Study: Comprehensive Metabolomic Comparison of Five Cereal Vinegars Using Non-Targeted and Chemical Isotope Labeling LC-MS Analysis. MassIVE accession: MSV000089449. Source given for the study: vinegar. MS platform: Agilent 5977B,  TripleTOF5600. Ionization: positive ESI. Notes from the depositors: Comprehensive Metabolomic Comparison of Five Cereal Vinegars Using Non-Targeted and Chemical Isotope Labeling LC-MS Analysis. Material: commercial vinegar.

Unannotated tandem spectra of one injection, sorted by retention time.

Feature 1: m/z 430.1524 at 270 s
#mass	rel_int
70.071	0.08
121.995	0.09
144.080	0.07
167.078	0.14
266.123	0.18
269.135	0.04
338.110	1.00
338.124	0.25
344.151	0.15

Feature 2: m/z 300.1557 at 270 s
#mass	rel_int
70.067	0.47
84.046	0.26
86.097	1.00
116.072	0.72
141.067	0.08
156.142	0.06
157.133	0.93
185.128	0.21
197.129	0.59
225.106	0.08
225.123	0.10
229.165	0.10
251.982	0.05
284.046	0.09

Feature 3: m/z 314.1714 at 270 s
#mass	rel_int
56.054	0.02
69.073	0.06
84.047	0.32
86.099	0.34
90.057	0.12
129.065	0.27
169.140	0.03
197.128	1.00
203.135	0.03
281.058	0.03

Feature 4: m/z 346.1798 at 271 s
#mass	rel_int
56.049	0.04
70.067	0.41
86.098	0.09
104.056	0.27
144.101	0.06
156.891	0.06
201.035	0.14
215.141	1.00
229.089	0.07
328.149	0.09

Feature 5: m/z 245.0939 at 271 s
#mass	rel_int
56.050	0.03
57.059	0.03
58.065	0.02
69.071	0.25
70.066	0.03
77.038	0.03
86.096	1.00
91.053	0.06
103.059	0.02
130.065	0.03
131.063	0.11
134.891	0.07
147.093	0.03
154.071	0.05

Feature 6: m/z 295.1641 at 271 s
#mass	rel_int
55.058	0.21
72.079	0.06
84.962	0.14
96.039	0.06
96.051	0.17
98.064	0.26
116.070	0.26
131.991	0.09
177.998	0.20
207.037	0.32
295.163	1.00

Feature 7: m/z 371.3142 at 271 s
#mass	rel_int
73.049	0.32
205.012	0.05
206.999	0.06
207.030	0.09
222.935	0.14
248.988	0.20
250.963	0.62
265.022	0.11
266.999	1.00
268.976	0.06
281.054	0.24
285.009	0.09
339.032	0.05
355.069	0.44

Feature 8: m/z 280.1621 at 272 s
#mass	rel_int
71.049	0.08
91.056	0.17
94.039	0.07
99.044	0.53
119.050	0.19
121.029	0.16
123.042	0.14
136.075	0.37
148.096	0.49
149.022	0.93
150.026	1.00
165.056	0.36
182.073	0.17
202.049	0.30

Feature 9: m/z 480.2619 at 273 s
#mass	rel_int
72.079	0.14
110.073	0.30
156.070	0.40
156.081	0.10
157.076	0.17
255.151	0.09
344.102	0.05
388.053	0.11
480.268	1.00

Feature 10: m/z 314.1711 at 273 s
#mass	rel_int
69.075	0.19
84.046	0.58
86.098	0.37
90.059	0.17
129.067	0.28
169.129	0.03
197.129	1.00

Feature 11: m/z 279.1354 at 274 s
#mass	rel_int
65.040	0.02
93.035	0.03
121.028	0.09
147.092	0.15
149.023	1.00
201.046	0.11

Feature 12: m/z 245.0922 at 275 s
#mass	rel_int
56.967	0.08
65.041	0.10
69.071	0.15
77.042	0.08
86.099	0.44
91.057	1.00
120.077	0.10
130.063	0.38
134.893	0.09
152.900	0.07
157.075	0.41
158.064	0.11
175.085	0.44
203.088	0.21

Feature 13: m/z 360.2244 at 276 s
#mass	rel_int
70.066	0.11
90.055	0.05
115.088	0.12
130.096	0.05
144.097	0.05
175.121	0.08
188.091	0.08
212.091	0.04
229.131	0.06
247.140	1.00
255.165	0.07
271.176	0.04
301.172	0.07
301.188	0.04

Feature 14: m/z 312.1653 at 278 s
#mass	rel_int
53.045	0.21
61.032	0.13
69.035	0.53
81.037	0.58
85.031	0.92
97.028	0.35
99.041	0.21
109.030	0.55
127.038	1.00
145.051	0.45
187.062	0.89
205.071	0.86
208.028	0.09
259.123	0.13

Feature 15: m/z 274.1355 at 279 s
#mass	rel_int
56.967	0.10
70.064	0.09
77.041	0.05
128.062	0.06
171.030	0.10
173.053	0.36
201.044	1.00
274.139	0.09

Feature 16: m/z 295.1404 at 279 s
#mass	rel_int
69.038	0.05
81.036	0.06
85.029	0.08
86.100	0.03
91.056	0.42
97.031	0.03
107.046	0.04
119.049	0.15
121.064	0.02
127.042	0.08
136.076	1.00
187.055	0.03
205.074	0.05
236.124	0.06

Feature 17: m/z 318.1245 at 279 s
#mass	rel_int
69.074	0.14
86.100	0.39
87.054	0.13
110.023	0.14
115.049	0.22
127.044	0.15
143.862	0.16
155.118	0.40
166.082	0.52
183.106	0.09
183.113	0.64
255.131	0.76
282.091	0.17
318.128	1.00

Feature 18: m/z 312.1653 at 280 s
#mass	rel_int
53.043	0.19
69.037	0.39
81.035	0.24
85.029	0.39
97.028	0.27
99.041	0.10
103.038	0.08
109.031	0.31
127.038	0.86
131.007	0.17
145.047	0.26
169.047	0.23
187.059	1.00
205.069	0.67

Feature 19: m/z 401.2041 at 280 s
#mass	rel_int
70.067	0.07
74.066	0.32
84.048	0.18
86.094	0.22
86.100	0.07
141.065	0.14
159.079	0.50
177.086	0.76
187.078	0.16
197.132	0.33
229.158	0.24
282.151	0.27
326.184	1.00
383.202	0.23

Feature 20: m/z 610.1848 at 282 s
#mass	rel_int
73.046	0.08
147.065	0.08
221.083	0.34
265.018	0.07
266.996	0.38
281.053	0.35
281.068	0.05
326.955	0.17
332.087	0.02
355.078	1.00
400.985	0.08
415.024	0.08
610.187	0.66

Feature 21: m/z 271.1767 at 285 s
#mass	rel_int
70.067	0.60
85.073	0.05
95.062	0.03
112.090	0.19
155.971	0.07
158.094	0.07
158.990	0.07
208.148	0.18
212.118	0.06
225.178	0.15
228.165	0.08
228.176	0.17
254.151	0.12
271.177	1.00

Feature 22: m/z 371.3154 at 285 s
#mass	rel_int
73.049	0.28
101.059	0.04
133.011	0.07
178.960	0.09
206.995	0.04
207.028	0.05
222.932	0.07
248.989	0.19
250.968	0.41
265.018	0.14
266.998	1.00
268.979	0.04
281.048	0.16
355.069	0.27

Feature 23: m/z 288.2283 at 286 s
#mass	rel_int
56.970	0.04
70.069	0.03
84.082	1.00
91.060	0.05
98.978	0.06
116.063	0.06
129.101	0.13
152.141	0.05
197.167	0.05
270.135	0.06
271.197	0.03

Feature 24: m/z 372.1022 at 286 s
#mass	rel_int
73.048	0.48
74.048	0.09
84.049	0.09
130.057	0.10
248.987	0.12
249.983	0.16
250.966	0.29
251.970	0.48
266.023	0.18
267.000	0.50
267.997	1.00
282.053	0.29
321.065	0.13
356.072	0.52

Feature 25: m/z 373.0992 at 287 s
#mass	rel_int
73.047	0.32
135.010	0.16
207.018	0.11
224.924	0.17
248.990	0.26
250.968	0.47
252.969	0.48
263.057	0.12
266.996	0.39
267.998	0.23
268.996	1.00
283.051	0.14
355.102	0.10
357.069	0.75

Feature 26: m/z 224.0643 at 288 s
#mass	rel_int
84.959	0.05
118.918	0.04
119.993	0.08
134.021	0.03
162.965	0.09
163.965	0.08
165.984	0.11
176.976	0.05
182.952	0.04
191.006	0.05
192.003	0.60
207.026	0.07
208.034	1.00
210.014	0.06

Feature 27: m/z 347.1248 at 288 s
#mass	rel_int
192.070	0.27
193.076	1.00
195.087	0.49
205.073	0.27
206.083	0.38
211.088	0.30
221.070	0.50
223.084	0.22
247.096	0.30
283.104	0.55
293.089	0.38
311.103	0.99
329.118	0.39
347.127	0.72

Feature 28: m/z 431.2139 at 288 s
#mass	rel_int
70.067	0.24
72.081	0.03
98.985	0.03
144.084	0.06
169.071	0.04
175.064	0.05
181.101	0.05
229.154	1.00
316.185	0.05
340.179	0.06

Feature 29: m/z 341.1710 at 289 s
#mass	rel_int
70.068	0.14
97.031	0.10
98.974	0.17
144.080	0.23
152.060	0.21
165.069	0.31
180.104	0.64
197.130	0.48
198.108	0.35
198.118	0.32
265.059	0.19
295.161	1.00
305.143	0.37
305.175	0.25

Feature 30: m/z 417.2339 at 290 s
#mass	rel_int
55.056	0.04
72.083	0.11
86.098	0.42
124.076	0.03
127.088	0.05
128.072	0.07
141.104	0.08
142.086	0.13
169.099	0.06
187.108	1.00
203.140	0.44
215.103	0.39
283.172	0.07
328.189	0.23
